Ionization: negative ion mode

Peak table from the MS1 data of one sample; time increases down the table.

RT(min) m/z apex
10.23 272.795 5.1e0
10.24 170.834 2.5e1
10.24 157.865 5.1e0
10.24 126.933 4.1e0
10.24 232.830 2.0e0
10.25 125.872 3.4e1
10.25 134.987 1.0e1
10.25 187.979 7.1e0
10.26 207.839 1.1e1
10.26 209.843 5.8e0
10.27 249.152 2.1e1
10.27 199.805 1.5e1
10.28 125.926 1.6e1
10.29 103.921 1.3e1
10.29 406.245 6.1e0
10.30 127.870 2.7e1
10.30 145.928 1.1e1
10.30 112.986 6.1e0
10.31 195.811 2.6e1
10.31 129.873 9.6e0
10.32 101.935 7.1e0
10.32 190.838 2.0e0
10.33 134.895 2.2e1
10.33 153.871 8.1e0
10.33 180.865 7.1e0
10.35 155.869 6.1e0
10.36 168.838 1.5e1
10.36 207.832 1.4e1
10.37 265.140 1.2e1
10.38 162.840 2.8e1
10.38 183.011 1.6e1
10.38 112.989 7.1e0
10.38 187.975 5.1e0
10.38 157.864 8.1e0
10.39 405.263 2.7e1
10.39 180.878 6.1e0
10.39 101.943 4.8e0
10.41 339.195 1.5e1
10.42 159.865 1.5e1
10.42 125.930 1.4e1
